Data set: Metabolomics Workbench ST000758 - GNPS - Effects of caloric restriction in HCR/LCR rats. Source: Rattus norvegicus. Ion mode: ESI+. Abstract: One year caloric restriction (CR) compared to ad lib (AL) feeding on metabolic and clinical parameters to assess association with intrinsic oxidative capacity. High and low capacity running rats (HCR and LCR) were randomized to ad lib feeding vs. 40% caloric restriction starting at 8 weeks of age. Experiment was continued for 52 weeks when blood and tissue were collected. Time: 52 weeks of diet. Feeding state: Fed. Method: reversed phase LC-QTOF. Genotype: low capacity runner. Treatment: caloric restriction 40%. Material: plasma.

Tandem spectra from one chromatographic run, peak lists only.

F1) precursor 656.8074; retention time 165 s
mz <- c(639.311, 583.247, 582.245, 527.185, 637.303, 640.314, 526.183, 581.240, 638.305, 525.178)
intensity <- c(100, 42, 10, 9, 7, 5, 5, 4, 2, 2)

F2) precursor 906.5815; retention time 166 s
mz <- c(906.571, 270.278, 637.304, 888.561, 553.255, 184.072, 581.238, 376.317, 531.292, 870.538)
intensity <- c(100, 30, 11, 6, 4, 4, 3, 3, 2, 2)

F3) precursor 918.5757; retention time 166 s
mz <- c(637.303, 918.575, 581.242, 525.181, 282.278, 900.567, 531.278, 858.536)
intensity <- c(100, 80, 24, 4, 3, 2, 1, 1)

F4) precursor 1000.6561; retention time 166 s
mz <- c(364.342, 347.315, 151.097, 637.306, 581.237, 617.169, 654.326, 618.181, 616.181, 133.086)
intensity <- c(100, 51, 37, 12, 2, 2, 2, 1, 1, 1)

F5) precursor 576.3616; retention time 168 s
mz <- c(531.274, 119.085, 397.199, 263.128, 184.073, 411.183, 133.064, 558.388, 307.118, 517.270)
intensity <- c(100, 27, 11, 10, 9, 6, 5, 5, 3, 3)

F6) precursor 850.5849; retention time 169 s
mz <- c(531.273, 548.302, 397.201, 119.085, 411.181, 320.315, 569.228, 263.127, 303.289, 307.120)
intensity <- c(100, 11, 6, 5, 4, 3, 3, 2, 2, 2)

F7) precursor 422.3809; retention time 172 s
mz <- c(319.286, 422.384, 405.359, 151.097, 405.327, 89.062, 387.273, 133.084, 369.268, 405.275)
intensity <- c(100, 35, 35, 21, 10, 9, 8, 5, 5, 4)

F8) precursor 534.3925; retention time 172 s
mz <- c(534.391, 385.349, 367.339, 120.089, 119.087, 433.159, 159.116, 184.071, 454.399, 263.128)
intensity <- c(100, 12, 9, 9, 9, 7, 3, 3, 2, 2)

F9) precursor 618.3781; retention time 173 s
mz <- c(618.378, 88.113, 531.272, 559.164, 88.077, 119.084, 532.267, 397.188, 553.251, 369.355)
intensity <- c(100, 41, 7, 4, 2, 2, 1, 1, 1, 1)

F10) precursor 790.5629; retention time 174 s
mz <- c(790.557, 772.549, 754.545, 184.074, 730.326, 400.374, 730.244, 754.506, 772.440, 686.290)
intensity <- c(100, 57, 21, 18, 2, 1, 1, 1, 1, 1)

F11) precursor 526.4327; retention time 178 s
mz <- c(526.426, 327.200, 508.379, 184.073, 185.077, 133.087, 508.347, 509.357, 343.314, 104.109)
intensity <- c(100, 51, 22, 19, 18, 11, 10, 8, 7, 6)

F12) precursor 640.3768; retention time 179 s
mz <- c(640.374, 102.129, 543.080, 279.229, 623.268, 580.373, 599.316, 531.265)
intensity <- c(100, 25, 4, 2, 2, 2, 1, 1)

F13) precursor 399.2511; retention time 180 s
mz <- c(399.248, 299.165, 199.070, 338.969, 101.097, 381.328, 363.295, 356.975, 139.096, 214.954)
intensity <- c(100, 20, 19, 15, 9, 8, 6, 6, 4, 3)

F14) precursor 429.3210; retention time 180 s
mz <- c(267.271, 369.212, 88.110, 165.093, 411.291, 369.035, 184.071)
intensity <- c(100, 25, 12, 11, 9, 8, 6)

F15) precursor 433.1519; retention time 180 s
mz <- c(433.153, 416.213, 377.087, 373.245, 416.328, 245.004, 335.184, 119.086, 120.091, 398.314)
intensity <- c(100, 35, 11, 11, 10, 10, 7, 6, 6, 4)

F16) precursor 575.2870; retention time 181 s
mz <- c(433.152, 377.092, 335.180, 279.115, 321.028, 223.052, 143.142, 271.201, 428.929, 519.229)
intensity <- c(100, 23, 16, 11, 7, 5, 3, 3, 2, 1)

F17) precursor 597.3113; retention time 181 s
mz <- c(597.304, 537.282, 403.206, 455.142, 269.134, 555.302, 59.063, 455.128, 269.149, 135.065)
intensity <- c(100, 78, 25, 9, 7, 7, 4, 4, 4, 3)

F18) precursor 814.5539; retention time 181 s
mz <- c(814.555, 796.545, 184.073, 778.528, 531.273, 185.077)
intensity <- c(100, 21, 13, 6, 2, 1)

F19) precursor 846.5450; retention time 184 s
mz <- c(846.549, 828.543, 184.073, 646.409, 810.519, 810.550, 634.400, 688.424, 784.556, 792.527)
intensity <- c(100, 15, 11, 4, 3, 2, 1, 1, 1, 1)

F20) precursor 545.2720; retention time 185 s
mz <- c(435.169, 545.279, 229.004, 183.041, 379.108, 165.033, 425.260, 485.108, 485.274, 337.237)
intensity <- c(100, 47, 32, 14, 10, 5, 3, 3, 3, 2)

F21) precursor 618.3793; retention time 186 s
mz <- c(618.380, 88.113, 531.272, 559.168, 583.410, 383.331, 559.195, 119.089, 397.203, 559.142)
intensity <- c(100, 31, 15, 9, 7, 6, 3, 3, 3, 2)

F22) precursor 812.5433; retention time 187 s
mz <- c(812.542, 794.531, 776.523, 184.074, 646.408, 753.475, 574.313)
intensity <- c(100, 17, 10, 10, 1, 1, 1)

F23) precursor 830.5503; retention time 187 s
mz <- c(830.555, 812.544, 184.074, 531.278, 794.540, 712.466, 397.202, 776.510, 594.370, 686.439)
intensity <- c(100, 19, 10, 6, 4, 1, 1, 1, 1, 1)

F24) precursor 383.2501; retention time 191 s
mz <- c(323.226, 341.237, 383.254, 359.247, 365.323)
intensity <- c(100, 37, 33, 3, 1)

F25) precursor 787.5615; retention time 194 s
mz <- c(787.562, 443.268, 727.541, 667.520, 309.210, 383.247, 653.504, 327.222, 635.494, 401.257)
intensity <- c(100, 99, 43, 30, 19, 10, 9, 8, 7, 6)

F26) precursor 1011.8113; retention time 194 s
mz <- c(1011.811, 667.518, 727.540, 951.788, 685.527, 309.210, 653.501, 635.491, 383.250, 327.221)
intensity <- c(100, 93, 13, 4, 4, 3, 3, 2, 2, 1)

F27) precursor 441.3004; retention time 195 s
mz <- c(441.298, 323.228, 137.095, 341.237, 177.126, 385.234, 193.158, 383.245, 383.314, 381.262)
intensity <- c(100, 31, 29, 23, 23, 12, 11, 6, 5, 5)

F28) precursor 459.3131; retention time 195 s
mz <- c(442.313, 367.226, 385.236, 424.325, 184.078, 219.142, 442.254, 137.095, 135.078, 59.066)
intensity <- c(100, 72, 67, 56, 55, 40, 29, 24, 24, 10)

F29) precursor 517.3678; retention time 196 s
mz <- c(517.364, 59.063, 457.285, 401.343)
intensity <- c(100, 16, 9, 6)

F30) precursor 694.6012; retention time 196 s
mz <- c(350.307, 694.595, 579.545, 634.172, 367.281, 349.232, 677.432, 579.526, 579.516, 635.376)
intensity <- c(100, 38, 9, 8, 5, 5, 5, 4, 3, 3)

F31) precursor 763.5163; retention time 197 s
mz <- c(763.508, 727.532, 419.218, 635.484, 327.222, 667.512, 653.503, 383.247, 309.210, 401.251)
intensity <- c(100, 26, 16, 12, 12, 10, 9, 9, 8, 7)

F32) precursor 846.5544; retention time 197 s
mz <- c(846.552, 829.340, 828.531, 184.074, 551.232, 646.406, 695.277, 279.119, 810.525, 623.186)
intensity <- c(100, 40, 15, 15, 7, 4, 3, 3, 3, 3)

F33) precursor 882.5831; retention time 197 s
mz <- c(882.580, 864.566, 846.562, 184.071, 823.528, 699.514, 648.409, 828.550, 766.492, 700.459)
intensity <- c(100, 34, 18, 10, 6, 3, 3, 1, 1, 1)

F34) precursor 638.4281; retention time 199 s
mz <- c(638.429, 59.063, 621.319, 582.264, 184.073, 526.175, 518.309, 509.186, 621.294, 608.286)
intensity <- c(100, 15, 9, 5, 2, 2, 2, 2, 1, 1)

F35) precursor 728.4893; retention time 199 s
mz <- c(728.485, 668.520, 184.073, 443.264, 444.266, 608.489, 309.212, 383.241, 545.423, 324.229)
intensity <- c(100, 37, 12, 6, 4, 4, 3, 2, 2, 2)

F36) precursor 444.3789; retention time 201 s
mz <- c(444.379, 59.063, 324.232, 323.226, 384.249, 342.231, 341.244, 342.251, 324.259, 402.020)
intensity <- c(100, 90, 27, 27, 18, 14, 10, 9, 8, 8)

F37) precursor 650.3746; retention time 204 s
mz <- c(650.371, 590.346, 384.328, 367.273, 632.434, 184.072, 104.107, 534.329, 555.144, 531.284)
intensity <- c(100, 14, 8, 8, 5, 5, 5, 5, 3, 3)

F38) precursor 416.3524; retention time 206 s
mz <- c(416.350, 398.341, 316.298, 399.254, 399.348, 184.070, 302.284, 380.329, 283.267, 304.104)
intensity <- c(100, 55, 18, 14, 6, 3, 3, 3, 2, 2)

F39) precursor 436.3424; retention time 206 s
mz <- c(436.340, 149.021, 391.289, 391.263, 419.364, 184.081, 88.114, 419.303, 195.129, 167.034)
intensity <- c(100, 58, 57, 28, 25, 21, 19, 16, 14, 13)

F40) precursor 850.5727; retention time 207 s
mz <- c(850.575, 815.532, 833.526, 184.075, 552.347, 777.497, 759.456, 814.556, 833.560, 832.571)
intensity <- c(100, 49, 8, 7, 7, 6, 6, 6, 5, 5)

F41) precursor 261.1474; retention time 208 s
mz <- c(98.977, 99.981, 158.997, 141.004, 159.995, 160.046, 226.151, 140.000, 141.038, 159.030)
intensity <- c(100, 46, 34, 23, 21, 19, 16, 12, 12, 11)

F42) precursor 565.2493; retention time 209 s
mz <- c(565.245, 509.186, 279.115, 223.051, 453.122, 335.174, 453.145, 479.327, 297.125, 215.136)
intensity <- c(100, 27, 10, 10, 7, 4, 3, 3, 2, 2)

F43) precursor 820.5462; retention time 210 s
mz <- c(820.548, 802.536, 184.072, 429.234, 760.231, 637.510, 637.475, 632.387, 430.244, 803.309)
intensity <- c(100, 57, 15, 2, 1, 1, 1, 1, 1, 1)

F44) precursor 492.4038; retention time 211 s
mz <- c(102.129, 475.300, 492.401, 363.170, 419.235, 307.109, 251.040, 251.052, 325.225, 100.111)
intensity <- c(100, 54, 40, 31, 28, 13, 7, 4, 3, 2)

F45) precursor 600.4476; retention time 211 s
mz <- c(600.447, 177.089, 415.246, 541.322, 583.482, 541.353, 104.113, 384.324, 582.451, 133.068)
intensity <- c(100, 28, 11, 6, 3, 3, 3, 2, 2, 2)

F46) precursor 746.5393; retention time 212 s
mz <- c(746.537, 728.523, 177.091, 184.073, 413.265, 547.316, 655.295, 711.433, 369.352, 368.331)
intensity <- c(100, 31, 14, 9, 5, 3, 2, 1, 1, 1)

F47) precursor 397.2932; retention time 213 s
mz <- c(397.297, 173.039, 316.302, 337.241, 380.210, 285.174, 379.295, 262.155, 216.950, 119.083)
intensity <- c(100, 28, 21, 21, 19, 17, 16, 12, 10, 9)

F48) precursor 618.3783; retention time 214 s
mz <- c(618.385, 88.113, 559.169, 391.281, 228.195, 425.338, 531.281, 397.207, 391.308, 383.331)
intensity <- c(100, 48, 30, 22, 11, 7, 6, 3, 3, 3)

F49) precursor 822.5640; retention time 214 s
mz <- c(804.551, 822.560, 184.073, 786.546, 415.211, 801.978, 432.234, 637.485, 786.507, 185.075)
intensity <- c(100, 62, 20, 6, 5, 3, 1, 1, 1, 1)

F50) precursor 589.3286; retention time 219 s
mz <- c(589.324, 59.062, 383.336, 59.070, 384.343, 385.373, 472.726, 370.346, 384.312, 572.317)
intensity <- c(100, 15, 15, 10, 7, 6, 5, 4, 3, 2)

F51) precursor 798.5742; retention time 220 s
mz <- c(780.553, 391.285, 184.072, 149.023, 279.159, 167.033, 762.541, 408.314, 261.149, 383.341)
intensity <- c(100, 81, 22, 15, 7, 6, 5, 3, 2, 1)

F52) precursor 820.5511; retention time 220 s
mz <- c(820.551, 802.537, 743.446, 184.072, 637.475, 784.574, 429.236, 742.440, 761.454, 430.245)
intensity <- c(100, 48, 31, 12, 3, 3, 3, 3, 3, 2)

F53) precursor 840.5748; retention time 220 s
mz <- c(822.563, 804.553, 184.073, 450.343, 714.457, 672.417, 449.334, 837.874, 780.417)
intensity <- c(100, 52, 27, 6, 5, 5, 4, 2, 2)

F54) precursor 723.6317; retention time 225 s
mz <- c(365.324, 723.641, 531.253, 383.325, 601.264, 184.073, 670.432, 635.329, 706.481, 397.280)
intensity <- c(100, 26, 8, 6, 3, 3, 3, 3, 2, 1)

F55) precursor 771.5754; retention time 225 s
mz <- c(413.267, 753.525, 184.074, 381.299, 711.406, 381.217, 185.076)
intensity <- c(100, 38, 11, 4, 2, 2, 1)

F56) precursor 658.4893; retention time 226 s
mz <- c(658.486, 177.091, 133.064, 369.352, 459.258, 383.322, 367.346, 421.060, 459.277)
intensity <- c(100, 32, 2, 2, 1, 1, 1, 1, 1)

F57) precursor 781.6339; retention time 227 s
mz <- c(381.297, 781.634, 763.536, 184.076, 423.326, 721.411)
intensity <- c(100, 17, 3, 2, 1, 1)

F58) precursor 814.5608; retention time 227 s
mz <- c(814.555, 796.545, 184.073, 778.536, 644.431, 413.266, 414.268, 811.944)
intensity <- c(100, 63, 21, 17, 6, 3, 2, 1)

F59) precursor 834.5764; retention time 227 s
mz <- c(817.546, 834.573, 761.480, 632.329, 576.268, 660.398, 688.395, 772.520, 336.192, 526.287)
intensity <- c(100, 37, 14, 10, 9, 7, 7, 4, 4, 3)

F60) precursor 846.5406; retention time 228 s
mz <- c(846.541, 828.549, 184.072, 788.545, 702.431, 810.533, 650.389, 786.541, 446.402, 787.503)
intensity <- c(100, 24, 14, 3, 2, 2, 1, 1, 1, 1)

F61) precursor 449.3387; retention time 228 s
mz <- c(449.336, 59.063, 426.362, 373.173, 58.888, 426.378, 59.084, 408.351)
intensity <- c(100, 86, 7, 2, 2, 2, 1, 1)

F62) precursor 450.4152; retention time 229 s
mz <- c(347.314, 59.063, 433.382, 151.097, 415.257, 133.086, 390.348, 89.061, 450.416, 341.055)
intensity <- c(100, 50, 42, 23, 13, 6, 6, 6, 6, 5)

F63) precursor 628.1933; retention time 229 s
mz <- c(371.098, 628.195, 355.074, 429.078, 223.060, 445.115, 267.004, 355.055, 369.351, 281.052)
intensity <- c(100, 84, 81, 23, 20, 19, 16, 16, 16, 15)

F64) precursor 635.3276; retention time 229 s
mz <- c(635.323, 523.208, 370.356, 579.261, 467.146, 478.318, 219.178, 618.193, 279.116, 163.110)
intensity <- c(100, 25, 20, 20, 16, 7, 7, 7, 6, 5)

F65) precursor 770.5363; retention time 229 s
mz <- c(770.531, 752.518, 184.071, 753.383, 735.504, 88.110, 185.824, 149.026)
intensity <- c(100, 33, 17, 3, 1, 1, 1, 1)

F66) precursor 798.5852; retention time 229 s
mz <- c(391.283, 780.550, 149.023, 184.073, 279.159, 167.033, 261.147, 408.310, 113.133, 397.287)
intensity <- c(100, 32, 20, 11, 9, 7, 5, 4, 2, 2)

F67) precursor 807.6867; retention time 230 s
mz <- c(807.680, 425.358, 407.347, 417.181, 789.554, 184.070, 399.253, 775.552, 789.522, 407.312)
intensity <- c(100, 17, 16, 3, 2, 2, 1, 1, 1, 1)

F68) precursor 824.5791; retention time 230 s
mz <- c(423.322, 424.326, 806.565, 184.073, 788.556, 442.335, 441.333, 656.452, 807.522, 185.074)
intensity <- c(100, 94, 93, 28, 22, 12, 10, 5, 2, 2)

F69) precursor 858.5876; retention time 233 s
mz <- c(858.584, 840.573, 184.074, 822.563, 740.490, 648.417, 804.551)
intensity <- c(100, 22, 11, 5, 1, 1, 1)

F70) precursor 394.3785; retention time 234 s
mz <- c(59.062, 151.028, 195.121, 150.027, 394.374, 149.022, 377.321, 377.338, 152.031, 133.088)
intensity <- c(100, 26, 26, 21, 20, 20, 12, 9, 8, 7)

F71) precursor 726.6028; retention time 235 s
mz <- c(391.285, 149.023, 279.159, 167.034, 708.519, 261.151, 398.297, 113.133, 414.271, 336.134)
intensity <- c(100, 28, 14, 12, 10, 8, 6, 5, 4, 4)

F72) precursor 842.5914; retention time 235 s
mz <- c(842.587, 824.580, 806.568, 184.073, 674.447, 672.462, 185.078)
intensity <- c(100, 62, 32, 16, 1, 1, 1)

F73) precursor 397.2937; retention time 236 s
mz <- c(397.298, 173.043, 285.168, 150.026, 149.024, 285.157, 155.030, 88.115, 337.322, 380.218)
intensity <- c(100, 38, 26, 22, 18, 16, 15, 12, 12, 11)

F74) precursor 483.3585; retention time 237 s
mz <- c(483.352, 214.992, 59.062, 466.379, 448.388, 423.345, 381.036, 133.087, 465.361, 88.115)
intensity <- c(100, 26, 21, 16, 16, 15, 15, 13, 11, 9)

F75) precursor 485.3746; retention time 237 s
mz <- c(485.370, 59.062, 172.977, 468.387, 102.130, 172.943, 127.079)
intensity <- c(100, 40, 14, 10, 5, 2, 2)

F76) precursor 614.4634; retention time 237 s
mz <- c(614.464, 177.090, 415.230, 383.326, 555.161, 133.064, 369.357, 467.378, 597.449, 502.326)
intensity <- c(100, 35, 7, 5, 3, 3, 2, 2, 1, 1)

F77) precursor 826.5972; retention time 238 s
mz <- c(808.580, 790.576, 184.073, 658.447, 436.343, 391.285, 767.416, 767.485, 643.480, 656.462)
intensity <- c(100, 52, 28, 12, 6, 3, 2, 2, 2, 1)

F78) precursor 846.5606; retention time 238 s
mz <- c(846.548, 828.549, 184.073, 663.505, 787.488, 788.547, 810.577, 650.398, 550.354, 593.407)
intensity <- c(100, 51, 13, 2, 2, 1, 1, 1, 1, 1)

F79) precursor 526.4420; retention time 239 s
mz <- c(327.203, 88.113, 133.086, 508.360, 184.071, 509.394, 177.113, 89.061, 100.111, 524.583)
intensity <- c(100, 49, 22, 21, 16, 12, 10, 9, 8, 8)

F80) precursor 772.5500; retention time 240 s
mz <- c(754.537, 772.548, 184.073, 755.590)
intensity <- c(100, 99, 27, 2)

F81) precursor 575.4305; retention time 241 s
mz <- c(369.353, 215.183, 368.337, 175.147, 243.217, 161.132, 413.265, 147.112, 135.118, 109.105)
intensity <- c(100, 5, 5, 5, 5, 4, 4, 4, 3, 2)

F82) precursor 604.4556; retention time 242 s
mz <- c(369.353, 604.448, 587.416, 383.333, 500.412, 569.419, 385.321, 287.272, 184.065, 563.374)
intensity <- c(100, 31, 9, 5, 5, 5, 3, 2, 2, 2)

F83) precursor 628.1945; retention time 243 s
mz <- c(371.103, 355.071, 628.196, 445.120, 223.064, 341.019, 267.000, 429.089, 281.051, 297.085)
intensity <- c(100, 88, 61, 29, 24, 18, 15, 14, 13, 7)

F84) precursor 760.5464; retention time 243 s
mz <- c(742.537, 760.551, 184.073, 425.358, 369.356)
intensity <- c(100, 65, 24, 1, 1)

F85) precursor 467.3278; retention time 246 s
mz <- c(411.265, 355.202, 426.364, 432.352, 175.017, 449.437, 391.278, 231.078, 149.023, 425.365)
intensity <- c(100, 42, 28, 26, 24, 17, 15, 14, 10, 9)

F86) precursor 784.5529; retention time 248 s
mz <- c(766.534, 784.547, 184.073, 367.337, 383.330, 731.509, 369.347)
intensity <- c(100, 75, 24, 4, 2, 1, 1)

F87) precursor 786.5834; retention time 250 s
mz <- c(768.549, 184.073, 396.317, 379.208, 367.330, 396.239, 414.266, 383.328, 751.517, 784.038)
intensity <- c(100, 21, 3, 3, 2, 2, 2, 1, 1, 1)

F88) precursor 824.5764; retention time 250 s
mz <- c(824.578, 806.561, 184.074, 674.438, 765.499, 185.077, 805.547)
intensity <- c(100, 73, 16, 2, 1, 1, 1)

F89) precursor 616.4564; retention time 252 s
mz <- c(369.351, 616.456, 557.164, 498.147, 599.432, 161.135, 147.117, 259.240, 175.148, 273.253)
intensity <- c(100, 39, 22, 5, 5, 4, 4, 3, 2, 2)

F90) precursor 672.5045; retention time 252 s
mz <- c(672.501, 177.090, 369.350, 655.385, 459.252, 133.092, 133.065, 161.135, 287.142, 282.279)
intensity <- c(100, 27, 18, 6, 4, 3, 2, 2, 2, 2)

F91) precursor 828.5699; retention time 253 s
mz <- c(828.564, 810.567, 796.548, 184.072, 792.568, 769.479, 645.505, 645.449, 778.540, 658.451)
intensity <- c(100, 19, 14, 11, 5, 4, 4, 2, 2, 2)

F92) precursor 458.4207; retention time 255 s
mz <- c(88.113, 329.172, 458.418, 385.239, 441.303, 398.297, 217.051, 416.303, 221.153, 273.109)
intensity <- c(100, 96, 66, 63, 46, 34, 31, 29, 18, 12)

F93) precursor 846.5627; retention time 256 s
mz <- c(846.566, 828.553, 184.073, 663.492, 787.482, 810.575, 796.538, 496.340, 810.610, 786.531)
intensity <- c(100, 60, 14, 4, 4, 2, 1, 1, 1, 1)

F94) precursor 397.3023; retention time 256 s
mz <- c(397.301, 380.219, 173.042, 285.169, 151.146, 341.250, 339.262, 149.023, 380.323, 150.025)
intensity <- c(100, 26, 18, 16, 13, 10, 9, 8, 8, 8)

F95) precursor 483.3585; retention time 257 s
mz <- c(483.358, 425.304, 369.236, 59.064, 245.147, 283.178, 465.344, 423.335, 369.266, 453.280)
intensity <- c(100, 49, 20, 16, 8, 8, 7, 7, 6, 5)

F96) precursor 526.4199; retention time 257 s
mz <- c(526.413, 177.089, 327.181, 425.303, 133.065, 102.126, 327.212, 509.376, 133.087, 369.242)
intensity <- c(100, 55, 18, 9, 7, 5, 4, 4, 3, 2)

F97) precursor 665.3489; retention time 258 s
mz <- c(665.354, 665.340, 237.162, 279.116, 605.403, 119.086, 545.265, 441.189, 612.479, 383.329)
intensity <- c(100, 71, 44, 22, 21, 19, 15, 14, 13, 13)

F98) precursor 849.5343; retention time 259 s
mz <- c(849.545, 831.579, 608.259, 664.323, 184.071, 219.175, 514.218, 720.391, 789.549, 590.245)
intensity <- c(100, 18, 17, 7, 5, 3, 2, 2, 2, 2)

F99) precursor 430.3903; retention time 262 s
mz <- c(430.388, 174.148, 297.278, 395.348, 412.375, 156.134, 413.301, 98.097, 365.185, 95.086)
intensity <- c(100, 14, 11, 3, 3, 2, 2, 2, 1, 1)

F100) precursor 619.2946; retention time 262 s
mz <- c(619.296, 589.280, 370.343, 370.358, 369.344, 463.181, 589.303, 369.372, 602.455, 398.384)
intensity <- c(100, 12, 7, 6, 6, 5, 4, 3, 3, 2)

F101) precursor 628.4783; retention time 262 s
mz <- c(628.472, 177.092, 569.344, 369.350, 355.069, 569.372, 611.439, 371.101, 415.240, 445.126)
intensity <- c(100, 21, 12, 11, 11, 10, 8, 7, 6, 5)

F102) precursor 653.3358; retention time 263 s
mz <- c(653.344, 447.175, 611.391, 391.140, 636.425, 635.481, 241.061)
intensity <- c(100, 11, 9, 7, 7, 7, 5)

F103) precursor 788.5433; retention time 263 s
mz <- c(788.539, 184.073, 770.568, 780.576, 770.519, 367.333, 369.362, 786.018, 597.505, 780.548)
intensity <- c(100, 13, 12, 2, 2, 2, 1, 1, 1, 1)

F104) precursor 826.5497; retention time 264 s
mz <- c(808.581, 184.073, 790.584, 185.076, 796.536, 436.332, 800.585, 656.442, 767.491, 767.527)
intensity <- c(100, 31, 15, 4, 3, 3, 3, 2, 2, 2)

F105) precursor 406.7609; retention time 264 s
mz <- c(317.180, 335.190, 406.765, 397.758, 295.196, 315.157, 86.096, 59.062, 110.978, 283.267)
intensity <- c(100, 33, 28, 15, 7, 6, 4, 3, 3, 3)

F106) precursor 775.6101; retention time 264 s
mz <- c(757.556, 184.074, 185.077, 756.552, 755.124)
intensity <- c(100, 21, 5, 2, 1)

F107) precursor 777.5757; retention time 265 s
mz <- c(759.563, 777.572, 184.073, 757.557, 185.077, 186.079, 758.559, 756.552)
intensity <- c(100, 60, 15, 6, 5, 4, 3, 1)

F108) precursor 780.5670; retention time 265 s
mz <- c(780.568, 597.508, 721.500, 184.074, 762.553, 579.499, 762.515, 383.333)
intensity <- c(100, 14, 13, 4, 2, 1, 1, 1)

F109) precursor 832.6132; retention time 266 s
mz <- c(756.555, 774.562, 184.074, 814.554, 800.579, 782.567, 815.550)
intensity <- c(100, 83, 22, 18, 17, 12, 2)

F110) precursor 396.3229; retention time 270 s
mz <- c(396.328, 59.063, 149.023, 379.212, 338.344, 249.077, 261.152, 162.090, 267.170, 101.060)
intensity <- c(100, 93, 30, 13, 12, 7, 7, 6, 5, 4)

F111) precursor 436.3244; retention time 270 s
mz <- c(376.285, 394.297, 374.272, 317.182, 391.289, 419.322, 149.021, 392.286, 406.766, 397.754)
intensity <- c(100, 32, 14, 14, 12, 11, 10, 9, 6, 5)

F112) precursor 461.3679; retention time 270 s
mz <- c(443.352, 177.053, 149.058, 425.327, 179.065, 195.065, 401.342, 205.121, 249.267, 231.124)
intensity <- c(100, 36, 19, 8, 7, 6, 6, 4, 3, 3)

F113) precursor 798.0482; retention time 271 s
mz <- c(780.552, 184.073, 779.539, 738.475, 614.479)
intensity <- c(100, 24, 3, 1, 1)

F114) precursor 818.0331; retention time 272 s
mz <- c(818.040, 184.073, 757.560, 718.501, 478.325, 800.576, 185.076, 678.481, 799.573, 757.652)
intensity <- c(100, 62, 9, 8, 8, 7, 6, 6, 5, 4)

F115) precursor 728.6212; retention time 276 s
mz <- c(391.285, 149.023, 279.160, 167.034, 261.148, 113.133, 728.624, 390.029, 71.088, 370.358)
intensity <- c(100, 31, 12, 11, 4, 4, 2, 1, 1, 1)

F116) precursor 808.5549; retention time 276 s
mz <- c(790.566, 184.072, 471.354, 469.335, 772.550, 383.334, 748.389, 749.499, 619.465, 185.073)
intensity <- c(100, 41, 7, 6, 6, 4, 4, 2, 2, 2)

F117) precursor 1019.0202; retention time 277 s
mz <- c(344.351, 681.684, 1019.016, 343.350, 680.688)
intensity <- c(100, 89, 18, 4, 2)

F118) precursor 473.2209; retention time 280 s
mz <- c(417.159, 473.220, 361.097, 147.021, 361.194, 305.034, 417.253, 229.003, 165.030, 147.117)
intensity <- c(100, 50, 11, 8, 7, 5, 5, 4, 4, 3)
